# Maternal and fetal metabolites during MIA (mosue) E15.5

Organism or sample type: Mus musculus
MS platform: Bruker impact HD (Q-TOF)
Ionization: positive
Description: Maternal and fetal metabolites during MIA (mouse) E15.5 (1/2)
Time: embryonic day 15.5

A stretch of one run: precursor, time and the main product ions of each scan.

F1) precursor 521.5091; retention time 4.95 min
m/z, Intensity [%]
508.0001, 25
507.4958, 50
498.9936, 22
498.7058, 11
498.4929, 100
478.9620, 12
470.9893, 11
470.0372, 13
395.4855, 12
315.9529, 13
298.9574, 12
268.9174, 12
238.9376, 12
94.9967, 11

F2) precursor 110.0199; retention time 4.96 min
m/z, Intensity [%]
110.0182, 15
99.0129, 82
96.0073, 63
87.0037, 46
77.9985, 100

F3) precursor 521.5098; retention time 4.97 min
m/z, Intensity [%]
519.5157, 15
517.0879, 10
509.9947, 17
508.9880, 12
507.4963, 50
499.1819, 11
498.4919, 100
489.1779, 10
466.4880, 12
415.5116, 11
350.9684, 11
339.9689, 10
290.9269, 10
159.0947, 11

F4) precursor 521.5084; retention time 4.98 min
m/z, Intensity [%]
519.4189, 13
510.2523, 12
507.9988, 29
507.5012, 98
507.4120, 14
498.9984, 29
498.4937, 100
465.0637, 15
411.9392, 13
395.4830, 14
368.9662, 13
330.8983, 21
288.9607, 15
155.9811, 14

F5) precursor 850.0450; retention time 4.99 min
m/z, Intensity [%]
850.0482, 51
809.0065, 13
807.9982, 100
676.9694, 9
675.9957, 17
633.7223, 6
600.3437, 8
550.2003, 7
469.1993, 6
440.0174, 7
434.9507, 6
421.7427, 8
301.0945, 6
245.9332, 10

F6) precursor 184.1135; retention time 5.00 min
m/z, Intensity [%]
184.1130, 100
179.1076, 17
172.0393, 14
162.0998, 13
159.9633, 20
159.0781, 14
153.0373, 15
144.0222, 19
143.9987, 20
143.0880, 29
141.9551, 50
127.9745, 18
122.0161, 15
97.9677, 35

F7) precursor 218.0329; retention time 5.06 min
m/z, Intensity [%]
205.0613, 34
199.0331, 34
194.9874, 19
193.9610, 33
181.1391, 53
177.0027, 71
170.9828, 81
158.9952, 74
152.9868, 52
140.0050, 100
134.9628, 28
131.9715, 48
112.9891, 52
74.9315, 29

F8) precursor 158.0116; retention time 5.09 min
m/z, Intensity [%]
154.9934, 16
153.0099, 11
148.0147, 9
146.0326, 12
143.0515, 11
137.0572, 8
134.9932, 11
129.0954, 5
124.9976, 7
122.0313, 12
117.0686, 7
116.9851, 8
98.9745, 100

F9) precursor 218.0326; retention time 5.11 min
m/z, Intensity [%]
215.0826, 59
205.1405, 55
199.0106, 31
177.0136, 29
176.9711, 53
173.9703, 43
169.9826, 43
169.1115, 69
153.9370, 69
152.9379, 61
140.0002, 100
131.9966, 73
98.9729, 92
74.9299, 49

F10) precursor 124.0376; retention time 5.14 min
m/z, Intensity [%]
124.0381, 100
119.0258, 2
113.9615, 4
111.0002, 1
109.9435, 2
99.9477, 2
98.0226, 1
81.0665, 2
80.0484, 3
78.0339, 1

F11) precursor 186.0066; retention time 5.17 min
m/z, Intensity [%]
181.0273, 20
176.0206, 24
164.0249, 32
163.1144, 100
162.9989, 15
162.0036, 31
145.1027, 27
143.9975, 21
142.0376, 12
140.9974, 12
140.0019, 41
134.9892, 13
102.9666, 12
98.9731, 50

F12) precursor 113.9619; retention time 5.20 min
m/z, Intensity [%]
113.9625, 100
102.9676, 7
102.0077, 11
100.9426, 7
100.0323, 21
90.9477, 7

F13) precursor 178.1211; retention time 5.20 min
m/z, Intensity [%]
178.1236, 100
159.9989, 12
159.0010, 7
143.0785, 10
127.0206, 5
119.0520, 8
100.0046, 8
98.9566, 8

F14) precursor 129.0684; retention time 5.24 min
m/z, Intensity [%]
129.0673, 100
127.0559, 11
112.0724, 8
111.9673, 5
81.0146, 12

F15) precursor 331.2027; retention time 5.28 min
m/z, Intensity [%]
331.2055, 100
329.2358, 16
323.1162, 12
295.2478, 12
288.9645, 16
286.1581, 13
257.1658, 12
243.0298, 12
212.9194, 13
210.1861, 27
184.1161, 11
153.1258, 11
133.0991, 11
105.0280, 13

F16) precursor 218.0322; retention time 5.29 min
m/z, Intensity [%]
201.2241, 51
200.8530, 60
195.0589, 68
194.9824, 96
189.0845, 62
177.0114, 70
176.9870, 51
172.0399, 51
169.0362, 53
165.0067, 51
159.0822, 98
152.0163, 51
148.9434, 51
98.9759, 100

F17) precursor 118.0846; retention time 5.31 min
m/z, Intensity [%]
118.0841, 100
115.0215, 10
107.0385, 10
76.9296, 7

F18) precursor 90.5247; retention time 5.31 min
m/z, Intensity [%]
88.0019, 4
87.0033, 100
86.9438, 7
82.9944, 13
82.0140, 6
79.0168, 12
77.9976, 17

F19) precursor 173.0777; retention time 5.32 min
m/z, Intensity [%]
173.0771, 100
157.1138, 4
152.9897, 8
150.9738, 6
150.0087, 16
149.9572, 7
145.0732, 8
133.9243, 6
132.9576, 7
132.0013, 11
131.9278, 10
130.9608, 5
125.9913, 7
121.0116, 7

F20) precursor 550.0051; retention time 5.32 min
m/z, Intensity [%]
540.5132, 22
538.5087, 23
531.5036, 71
527.9915, 26
527.4894, 39
526.9954, 100
526.5074, 40
525.9924, 42
510.4933, 26
224.8039, 17
177.8683, 16
133.9697, 23
117.9577, 17
115.9591, 25

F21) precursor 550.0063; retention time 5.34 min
m/z, Intensity [%]
538.4791, 9
532.0009, 9
531.5112, 11
526.9922, 100
526.5063, 21
515.4739, 9
496.4398, 9
374.2012, 9
293.9892, 8
247.9351, 8
214.0905, 13
133.9712, 9
120.0772, 9
115.9563, 17

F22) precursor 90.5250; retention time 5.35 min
m/z, Intensity [%]
88.0205, 20
88.0016, 10
87.0033, 100
86.9853, 15
79.0182, 16
77.9967, 24

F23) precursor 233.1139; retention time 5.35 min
m/z, Intensity [%]
233.1145, 100
218.9470, 4
193.9672, 4
193.0053, 10
187.0317, 9
167.9468, 8
152.9306, 5
139.0826, 9
130.9972, 8
99.9867, 10
84.0468, 5

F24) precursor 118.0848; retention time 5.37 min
m/z, Intensity [%]
118.0860, 100
115.0540, 15
98.9739, 12

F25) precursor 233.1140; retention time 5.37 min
m/z, Intensity [%]
233.1135, 100
217.9475, 9
210.9410, 5
209.0352, 6
209.0041, 7
192.9394, 4
182.0185, 7
154.0330, 9
151.9346, 7
113.0677, 8
105.0346, 13
99.9838, 6

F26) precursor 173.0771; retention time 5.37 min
m/z, Intensity [%]
173.0776, 100
170.0573, 9
158.9372, 12
154.9398, 12
150.0160, 19
149.9619, 8
140.9597, 9
132.0031, 22
131.9273, 7
131.0045, 11
129.0709, 12
122.0180, 10
109.1004, 11
90.9002, 8

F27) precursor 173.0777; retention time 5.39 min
m/z, Intensity [%]
173.0769, 100
158.9358, 11
153.9591, 12
150.0122, 20
149.9391, 22
133.0029, 13
132.0056, 13
131.9275, 11
131.0017, 8
130.9605, 13
128.0500, 16
121.0058, 17
102.9895, 16
97.9673, 10

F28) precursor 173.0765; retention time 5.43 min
m/z, Intensity [%]
173.0789, 100
154.9729, 8
150.0640, 8
150.0142, 20
149.9419, 13
149.0078, 6
139.0147, 8
133.9575, 5
132.9573, 9
132.0036, 13
131.9290, 15
131.0331, 9
126.0325, 6
87.9982, 6

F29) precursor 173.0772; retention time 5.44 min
m/z, Intensity [%]
173.0786, 100
170.0884, 12
169.9929, 13
164.0671, 15
155.0706, 11
154.0079, 12
151.9351, 14
149.9404, 29
144.0446, 10
136.9337, 11
130.9889, 11
129.0699, 14
125.0286, 11
109.1031, 14

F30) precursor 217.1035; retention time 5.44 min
m/z, Intensity [%]
217.1011, 100
199.0304, 12
190.9909, 8
189.0959, 11
175.9929, 10
174.9799, 10
174.9483, 12
168.9758, 9
159.0078, 10
158.0157, 19
155.9718, 10
143.0044, 8
133.9310, 8
80.9447, 9

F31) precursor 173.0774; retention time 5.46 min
m/z, Intensity [%]
173.0762, 100
159.9861, 12
158.9425, 11
157.0996, 9
156.8946, 10
149.9367, 23
145.1017, 12
140.9947, 8
131.9988, 19
131.9270, 9
130.0137, 8
122.0212, 7
112.0058, 9
105.0325, 10

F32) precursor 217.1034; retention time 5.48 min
m/z, Intensity [%]
217.1040, 100
196.0035, 7
195.0765, 10
195.0275, 6
194.9629, 6
176.9892, 6
166.9480, 8
149.0027, 8
140.9813, 12
140.0068, 7
118.9181, 5
116.9829, 12
115.0320, 7
105.0302, 7

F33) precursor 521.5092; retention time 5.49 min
m/z, Intensity [%]
518.9966, 15
509.9935, 12
507.4938, 43
506.0119, 11
498.9948, 31
498.4949, 100
498.4497, 8
467.2075, 8
463.9707, 9
442.4800, 13
438.8889, 9
412.0129, 8
399.4516, 9
389.4182, 9

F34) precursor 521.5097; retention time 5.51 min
m/z, Intensity [%]
519.0270, 13
509.4831, 12
507.5028, 57
500.4991, 17
499.3716, 10
499.0021, 15
498.4912, 100
395.4834, 15
336.9890, 12
318.1227, 10
245.9397, 11
221.9630, 10
195.9077, 11
156.9753, 11

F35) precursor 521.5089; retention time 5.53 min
m/z, Intensity [%]
507.4919, 25
498.4930, 100
483.0192, 11
480.4637, 13
459.9411, 11
452.9543, 12
451.9312, 13
448.0177, 11
373.6821, 11
207.0257, 11
205.9999, 12
192.9807, 12
150.9648, 13
84.0810, 10

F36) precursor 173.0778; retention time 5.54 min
m/z, Intensity [%]
173.0768, 100
167.0118, 13
156.0654, 7
155.9691, 7
149.9326, 8
146.1134, 7
144.0028, 11
132.0027, 10
131.9271, 31
130.9916, 9
128.0430, 8
121.0098, 9
116.0539, 7
86.0578, 10

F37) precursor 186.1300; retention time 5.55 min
m/z, Intensity [%]
186.1286, 81
164.0298, 48
163.1132, 100
163.0157, 13
162.0094, 14
145.1034, 33
145.0074, 26
144.9812, 21
143.9987, 14
140.0000, 45
127.0923, 12
117.0689, 12
99.0634, 29
98.9767, 16

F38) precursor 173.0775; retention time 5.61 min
m/z, Intensity [%]
173.0764, 100
170.0457, 11
161.0723, 18
159.9643, 9
155.9724, 9
150.9448, 8
150.0110, 14
146.0198, 10
142.9494, 8
140.9774, 9
134.0155, 12
132.8877, 18
131.9901, 9
131.9292, 23

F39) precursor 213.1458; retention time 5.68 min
m/z, Intensity [%]
213.1468, 100
196.1277, 5
196.1078, 4
195.1271, 12
195.0006, 5
191.9715, 4
172.9597, 4
159.0775, 4
143.0042, 5
142.9500, 10
138.0513, 8
132.9543, 4
125.0967, 5
118.9910, 5

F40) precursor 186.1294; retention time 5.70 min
m/z, Intensity [%]
181.1230, 19
164.0264, 20
163.1178, 100
163.0167, 20
157.9989, 21
146.0169, 31
145.1008, 24
144.9832, 18
140.0049, 29
127.0935, 23
125.9928, 13
121.0188, 16
99.0630, 14
98.9724, 30

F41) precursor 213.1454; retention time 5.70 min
m/z, Intensity [%]
213.1465, 100
201.0821, 15
195.1250, 15
191.9723, 15
171.9599, 10
162.9756, 10
150.9452, 10
150.0605, 10
142.9338, 9
130.9775, 17
130.0873, 9
125.9844, 11
105.0672, 12
84.9580, 14

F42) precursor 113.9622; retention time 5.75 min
m/z, Intensity [%]
114.0910, 15
114.0640, 17
113.9635, 100
113.0307, 40

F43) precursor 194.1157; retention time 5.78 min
m/z, Intensity [%]
194.1168, 100
192.0901, 9
192.0159, 14
176.9670, 9
171.9905, 9
170.0163, 8
161.0490, 18
153.0166, 7
150.9372, 8
135.0420, 21
133.0696, 11
132.9762, 10
124.0226, 12
99.9858, 9

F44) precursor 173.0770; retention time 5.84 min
m/z, Intensity [%]
173.0736, 100
151.9357, 8
150.9662, 9
150.0147, 13
149.9401, 21
148.9918, 8
132.9701, 10
132.9346, 13
132.0009, 7
131.9221, 15
123.9797, 8
105.0420, 7
88.0140, 7
88.0029, 8

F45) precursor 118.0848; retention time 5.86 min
m/z, Intensity [%]
118.0842, 100
117.9598, 11
117.1032, 6
116.9878, 9

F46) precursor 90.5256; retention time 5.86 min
m/z, Intensity [%]
89.0010, 6
88.0219, 25
87.0040, 100
82.9958, 14
78.0032, 10

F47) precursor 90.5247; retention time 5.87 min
m/z, Intensity [%]
88.0234, 6
88.0036, 9
87.0031, 100
86.9407, 2
84.9836, 3
82.9970, 4
79.0154, 8
77.9979, 37

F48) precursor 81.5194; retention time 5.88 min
m/z, Intensity [%]
79.0170, 100
76.5138, 8

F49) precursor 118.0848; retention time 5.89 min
m/z, Intensity [%]
118.0854, 100
89.0232, 5
75.0272, 7

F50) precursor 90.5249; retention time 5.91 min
m/z, Intensity [%]
89.0140, 7
88.0021, 12
87.0036, 100
79.0166, 9

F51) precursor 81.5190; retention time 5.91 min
m/z, Intensity [%]
79.0173, 100
76.5137, 39

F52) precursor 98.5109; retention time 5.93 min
m/z, Intensity [%]
97.0035, 17
96.0090, 28
87.0022, 100
78.0000, 32

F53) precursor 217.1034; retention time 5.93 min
m/z, Intensity [%]
217.1022, 100
207.0259, 7
204.0553, 8
194.9875, 6
194.0009, 7
193.0124, 10
183.9740, 9
176.9736, 7
176.0236, 9
173.9859, 7
164.8927, 8
156.0404, 7
153.0303, 7
142.1205, 7

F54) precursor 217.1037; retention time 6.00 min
m/z, Intensity [%]
217.1021, 100
212.9991, 7
208.1251, 6
194.9834, 6
176.2193, 4
174.9544, 6
158.0110, 10
156.9858, 6
155.9696, 4
151.9355, 4
140.9943, 5
140.0010, 7
133.9256, 5
98.9758, 13

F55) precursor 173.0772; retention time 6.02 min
m/z, Intensity [%]
173.0764, 100
169.9456, 8
167.0167, 7
161.0709, 8
155.9659, 7
153.0666, 10
150.0203, 8
149.9389, 35
142.0633, 18
132.0043, 44
131.9291, 36
121.0090, 8
89.9906, 9
79.0551, 8

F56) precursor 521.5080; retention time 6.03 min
m/z, Intensity [%]
517.0115, 14
516.9838, 11
513.2396, 11
509.9969, 19
507.9780, 14
507.5193, 15
498.9915, 45
498.4925, 100
495.8981, 12
492.2023, 12
467.8741, 11
454.9327, 12
332.1214, 11
330.9706, 13

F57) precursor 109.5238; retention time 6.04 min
m/z, Intensity [%]
98.9925, 23
96.0044, 19
87.0041, 100

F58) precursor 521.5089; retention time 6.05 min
m/z, Intensity [%]
507.9995, 19
507.4972, 50
499.0251, 18
498.9851, 16
498.4953, 100
474.9526, 12
462.9736, 12
454.9218, 16
451.4976, 15
413.4294, 12
397.9742, 14
395.4723, 12
228.8914, 13
205.0034, 12

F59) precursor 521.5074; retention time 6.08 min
m/z, Intensity [%]
507.9919, 15
507.5017, 86
498.4988, 100
489.4904, 33
476.0039, 18
453.9464, 21
451.4878, 20
435.1748, 26
395.4823, 21
390.9212, 14
284.9772, 15
251.1027, 17
243.0508, 15
136.0638, 22

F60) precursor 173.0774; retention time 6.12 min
m/z, Intensity [%]
173.0780, 100
166.9544, 12
163.9716, 9
155.9735, 6
149.9416, 8
145.1338, 9
141.1252, 8
132.8791, 8
131.9308, 21
131.0326, 16
121.0053, 13
90.9744, 7
84.9566, 9
82.9841, 9

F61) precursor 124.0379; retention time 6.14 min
m/z, Intensity [%]
124.0381, 100
119.0151, 2
115.9419, 2
113.9631, 6
112.0267, 3
96.0450, 3
80.0459, 2

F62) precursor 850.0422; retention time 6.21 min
m/z, Intensity [%]
850.0408, 33
828.2513, 7
809.0123, 17
807.9988, 100
762.9703, 8
719.9664, 9
675.9805, 11
599.3519, 7
543.9645, 8
468.2395, 7
407.9567, 7
340.9217, 8
245.9533, 7
129.1047, 7

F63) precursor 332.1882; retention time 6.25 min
m/z, Intensity [%]
332.1909, 100
330.1589, 15
321.0065, 19
302.0714, 16
261.9815, 15
259.1021, 17
256.0071, 16
237.9539, 14
236.1034, 15
214.0953, 14
212.1084, 14
170.1061, 17
141.0714, 22
135.0036, 17

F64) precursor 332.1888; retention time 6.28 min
m/z, Intensity [%]
332.1872, 100
316.1995, 5
315.1613, 6
310.9109, 7
287.0378, 9
232.9247, 5
230.1145, 10
219.1662, 5
215.9789, 9
212.1128, 9
167.0942, 7
151.0583, 8
141.0856, 6
93.0693, 5

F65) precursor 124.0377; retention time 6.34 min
m/z, Intensity [%]
124.0382, 100
113.9658, 2
99.9482, 2
83.0610, 2
80.0471, 2
78.0333, 1

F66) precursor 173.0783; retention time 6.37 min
m/z, Intensity [%]
173.0777, 100
167.9452, 6
165.9698, 14
158.1704, 7
156.0001, 9
155.9742, 12
150.9896, 9
149.9381, 24
147.0208, 8
139.0201, 8
132.9755, 6
131.9278, 14
130.0099, 7
115.0488, 8

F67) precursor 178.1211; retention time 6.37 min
m/z, Intensity [%]
178.1200, 100
168.0636, 10
168.0209, 9
165.9847, 8
159.9841, 6
137.9976, 9
128.9838, 8
119.0441, 6
116.9807, 8
109.1335, 5
98.9756, 19
97.9896, 9

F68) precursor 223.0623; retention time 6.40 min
m/z, Intensity [%]
223.0631, 100
209.0128, 15
207.0326, 40
200.9698, 7
199.9946, 10
190.9988, 14
176.9851, 15
172.9858, 7
158.0030, 13
139.9991, 13
138.0061, 7
114.9997, 8
103.8981, 7
98.9738, 7

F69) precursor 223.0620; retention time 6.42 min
m/z, Intensity [%]
223.0637, 100
211.0056, 7
209.0110, 30
207.0309, 38
190.9998, 38
190.0233, 9
161.0961, 7
158.9765, 11
158.0106, 8
155.9702, 8
147.9629, 10
140.0037, 23
118.0447, 8
98.9713, 8

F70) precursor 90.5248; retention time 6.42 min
m/z, Intensity [%]
88.0232, 20
87.0034, 100
79.0178, 20
77.9989, 13

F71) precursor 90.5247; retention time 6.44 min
m/z, Intensity [%]
88.0213, 22
88.0028, 10
87.1087, 7
87.0042, 100
82.9955, 10
78.9979, 11
77.9964, 19

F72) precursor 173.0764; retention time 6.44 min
m/z, Intensity [%]
173.0764, 100
151.9358, 15
150.9680, 6
150.0120, 8
149.9419, 18
149.0005, 8
144.9840, 9
132.9581, 7
131.9999, 8
131.9315, 20
131.0820, 9
131.0030, 7
117.0716, 8
108.9616, 8

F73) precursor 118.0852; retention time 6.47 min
m/z, Intensity [%]
118.0854, 100
113.9612, 5
98.9716, 6

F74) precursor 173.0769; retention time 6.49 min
m/z, Intensity [%]
173.0789, 100
154.9615, 10
151.9432, 16
150.9443, 13
150.0116, 21
149.9619, 9
149.9343, 7
149.0068, 24
133.9001, 6
132.8900, 10
131.9158, 20
130.9953, 11
98.9862, 13

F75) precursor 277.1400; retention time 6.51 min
m/z, Intensity [%]
277.1423, 100
265.0330, 16
259.1492, 13
253.0020, 19
242.9889, 24
241.9469, 16
239.0210, 12
229.9983, 20
219.9579, 19
215.9797, 13
201.9999, 16
131.0750, 17
129.9581, 16
124.0862, 15

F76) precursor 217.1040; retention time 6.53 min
m/z, Intensity [%]
217.1022, 100
208.1040, 11
200.1318, 8
196.0742, 14
194.9819, 10
176.9712, 14
172.1053, 8
170.9847, 7
163.0070, 6
156.9853, 12
100.9915, 9
98.9878, 8
98.9734, 7
84.0409, 8

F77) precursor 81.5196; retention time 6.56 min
m/z, Intensity [%]
79.0180, 100
76.5153, 51

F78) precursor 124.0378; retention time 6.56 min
m/z, Intensity [%]
124.0384, 100
122.0210, 1
113.9610, 5
109.9441, 2
99.9551, 1
80.0491, 3
79.0334, 1
78.0350, 2

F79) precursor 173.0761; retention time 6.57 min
m/z, Intensity [%]
173.0751, 100
157.9980, 12
151.0847, 10
150.0103, 14
149.9392, 22
149.0004, 9
132.9588, 17
132.0600, 12
131.9960, 10
131.9465, 9
131.9254, 21
125.9590, 10
113.9593, 15
111.1178, 11

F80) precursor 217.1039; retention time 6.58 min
m/z, Intensity [%]
217.1050, 100
194.0086, 13
183.9938, 7
177.0218, 10
174.9558, 7
169.9535, 7
160.0606, 7
159.0984, 7
158.9867, 7
135.9659, 7
133.9234, 6
113.9642, 7
97.9890, 7
90.9733, 7

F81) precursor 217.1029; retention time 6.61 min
m/z, Intensity [%]
217.1031, 100
212.9974, 11
194.9838, 5
190.0490, 11
188.1265, 7
185.0094, 6
159.0123, 7
157.9930, 7
152.9761, 10
151.9218, 6
140.0056, 8
132.9848, 7
112.9959, 8
98.9735, 5

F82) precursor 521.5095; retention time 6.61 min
m/z, Intensity [%]
507.4963, 29
499.0000, 31
498.7729, 13
498.4993, 100
489.4792, 10
461.7755, 11
415.9291, 10
364.7653, 13
360.9562, 13
341.8994, 10
318.1469, 16
296.0472, 9
246.9159, 16
152.0711, 10

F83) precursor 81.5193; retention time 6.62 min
m/z, Intensity [%]
79.0175, 100

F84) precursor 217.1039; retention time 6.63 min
m/z, Intensity [%]
217.1028, 100
198.9837, 8
195.0165, 5
194.9614, 5
193.9763, 6
187.9984, 8
177.9520, 6
176.9718, 6
174.9529, 8
173.0917, 9
159.0042, 9
158.0120, 11
133.9268, 12
98.9704, 8

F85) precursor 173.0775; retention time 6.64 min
m/z, Intensity [%]
173.0772, 100
169.9487, 10
160.9529, 9
155.0683, 13
153.9623, 12
151.0126, 8
149.9532, 9
133.9699, 10
131.9956, 14
131.9701, 12
131.9268, 41
131.0129, 10
111.9829, 9
90.9012, 19

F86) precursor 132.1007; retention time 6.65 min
m/z, Intensity [%]
132.0986, 87
117.0432, 11
113.9669, 17
108.0385, 9
86.0953, 100

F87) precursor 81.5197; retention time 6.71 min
m/z, Intensity [%]
79.2553, 5
79.0832, 5
79.0179, 100
76.5143, 32

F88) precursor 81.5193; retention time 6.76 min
m/z, Intensity [%]
79.0188, 100
76.5146, 64
75.0161, 21

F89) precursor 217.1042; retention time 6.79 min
m/z, Intensity [%]
217.1026, 100
196.0498, 12
182.0386, 11
174.9812, 10
174.9510, 11
169.9907, 14
159.0033, 12
158.1309, 10
157.9677, 13
149.0135, 9
140.9961, 9
139.0005, 8
133.9295, 18
98.9742, 7

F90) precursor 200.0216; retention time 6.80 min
m/z, Intensity [%]
195.0126, 10
182.9542, 12
177.0021, 16
163.0004, 9
159.9153, 13
158.9954, 23
158.0154, 24
157.9773, 13
136.0419, 10
134.9519, 12
117.9425, 10
116.9845, 19
98.9744, 100
86.0928, 12

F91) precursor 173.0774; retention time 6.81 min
m/z, Intensity [%]
173.0779, 100
167.9685, 10
158.0802, 10
150.0387, 11
148.9989, 10
137.9626, 13
134.9649, 10
133.9283, 12
132.0012, 17
131.9305, 9
119.0838, 12
113.9847, 8
98.9795, 9
90.8998, 8
